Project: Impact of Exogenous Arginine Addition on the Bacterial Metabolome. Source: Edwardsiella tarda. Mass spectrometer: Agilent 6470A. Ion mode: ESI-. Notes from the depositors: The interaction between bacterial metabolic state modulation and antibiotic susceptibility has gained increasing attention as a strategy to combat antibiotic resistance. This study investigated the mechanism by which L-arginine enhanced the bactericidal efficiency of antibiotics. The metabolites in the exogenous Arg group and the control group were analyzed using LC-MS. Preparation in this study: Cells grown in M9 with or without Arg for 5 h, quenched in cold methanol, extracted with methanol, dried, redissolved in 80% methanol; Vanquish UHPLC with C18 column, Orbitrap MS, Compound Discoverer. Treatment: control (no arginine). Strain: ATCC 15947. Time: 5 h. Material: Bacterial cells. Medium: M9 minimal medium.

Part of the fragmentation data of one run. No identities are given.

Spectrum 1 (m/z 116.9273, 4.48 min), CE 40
above 50% of base peak: 116.928
5-20%: 99.925
below 5%: 100.925

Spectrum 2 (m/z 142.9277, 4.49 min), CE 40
above 50% of base peak: 75.007
20-50%: 113.925
5-20%: 57.121 63.786 112.740 128.009

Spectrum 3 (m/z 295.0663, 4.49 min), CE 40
above 50% of base peak: 218.875
20-50%: 282.831
5-20%: 130.982 158.978 177.904

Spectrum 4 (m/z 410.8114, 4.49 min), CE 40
above 50% of base peak: 219.196
20-50%: 92.919 136.909 252.828
5-20%: 105.934 114.885 150.851 167.117 195.192 359.208

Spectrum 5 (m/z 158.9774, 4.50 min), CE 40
above 50% of base peak: 130.982
20-50%: 102.987
5-20%: 86.992 114.987 127.869 131.983
below 5%: 70.998 97.065 158.978

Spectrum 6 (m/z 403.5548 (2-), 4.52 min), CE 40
above 50% of base peak: 78.958 267.234
20-50%: 134.045 224.777
5-20%: 76.836 108.761 126.389 152.994 218.938 560.641

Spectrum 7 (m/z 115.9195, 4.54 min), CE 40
above 50% of base peak: 99.925 115.920

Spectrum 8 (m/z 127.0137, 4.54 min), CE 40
above 50% of base peak: 127.013
5-20%: 86.023 100.039
below 5%: 71.012 83.049 85.028 99.008 112.015

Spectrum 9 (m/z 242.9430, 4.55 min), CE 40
above 50% of base peak: 146.960 174.955
5-20%: 118.965
below 5%: 99.925

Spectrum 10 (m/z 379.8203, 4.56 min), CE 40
above 50% of base peak: 220.276 283.839
20-50%: 54.010 173.859
5-20%: 129.896

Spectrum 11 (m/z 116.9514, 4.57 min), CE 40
above 50% of base peak: 99.925
5-20%: 100.925 116.953

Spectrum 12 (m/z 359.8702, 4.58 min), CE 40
above 50% of base peak: 218.711
20-50%: 218.685
5-20%: 54.175 63.701 103.919 134.046 141.235 233.878 251.370

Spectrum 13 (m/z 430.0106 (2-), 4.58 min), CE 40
above 50% of base peak: 218.658
20-50%: 78.958
5-20%: 60.128 225.134 248.440 303.449 308.304 602.562 609.185 738.204

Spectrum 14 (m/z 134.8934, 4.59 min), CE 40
above 50% of base peak: 134.893
5-20%: 99.925
below 5%: 75.007

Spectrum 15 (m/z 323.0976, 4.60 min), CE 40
above 50% of base peak: 106.928 126.879 146.961 174.955 219.897 224.779

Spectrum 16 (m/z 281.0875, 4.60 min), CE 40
above 50% of base peak: 103.919 150.041 185.172 224.775 238.210 263.838
20-50%: 214.257 224.797

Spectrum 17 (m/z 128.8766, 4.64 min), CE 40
above 50% of base peak: 61.987 68.997 85.028 99.924 128.877
20-50%: 84.984 86.060 113.995
5-20%: 86.023

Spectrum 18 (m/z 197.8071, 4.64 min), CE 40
above 50% of base peak: 162.838 197.807
20-50%: 103.919 122.893 160.841
5-20%: 114.950 123.901 141.911 169.907

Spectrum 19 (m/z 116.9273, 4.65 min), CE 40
above 50% of base peak: 116.928
5-20%: 99.925
below 5%: 100.925

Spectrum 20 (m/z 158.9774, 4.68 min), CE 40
above 50% of base peak: 130.982
20-50%: 102.987
5-20%: 70.998 86.993 114.988 127.869 131.984 158.978
below 5%: 141.867

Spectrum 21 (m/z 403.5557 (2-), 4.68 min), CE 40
above 50% of base peak: 78.958 221.528 221.553 267.233
20-50%: 60.369 103.624 152.995 269.124

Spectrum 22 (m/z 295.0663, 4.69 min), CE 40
above 50% of base peak: 218.253
20-50%: 158.978
5-20%: 130.983 174.106 282.831

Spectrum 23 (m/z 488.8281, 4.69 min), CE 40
above 50% of base peak: 78.958 84.877 146.937 151.078 155.203 218.262 352.853

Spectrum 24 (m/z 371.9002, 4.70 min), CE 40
above 50% of base peak: 219.708 219.734 235.926
20-50%: 103.919 130.181 157.556 195.356 256.343 271.623 303.440

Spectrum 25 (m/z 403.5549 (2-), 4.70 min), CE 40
above 50% of base peak: 267.232
20-50%: 78.958 134.046 152.995 218.919 224.789
5-20%: 80.259 85.580 297.353 484.071

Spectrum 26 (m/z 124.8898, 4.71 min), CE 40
above 50% of base peak: 69.033 124.890
20-50%: 55.029 97.028
5-20%: 82.029

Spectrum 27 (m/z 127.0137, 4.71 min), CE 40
above 50% of base peak: 127.014
5-20%: 86.023 99.007 100.039
below 5%: 83.013 85.028

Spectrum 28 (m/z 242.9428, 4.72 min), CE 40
above 50% of base peak: 146.960 174.955
5-20%: 87.008 118.965 220.073

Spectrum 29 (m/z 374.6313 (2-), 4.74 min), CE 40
above 50% of base peak: 128.034 221.534 365.626
20-50%: 146.044 366.127
5-20%: 66.284 102.055 128.432 187.875 459.326

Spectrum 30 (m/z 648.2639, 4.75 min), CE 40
above 50% of base peak: 128.034
20-50%: 146.045
5-20%: 144.063 145.839
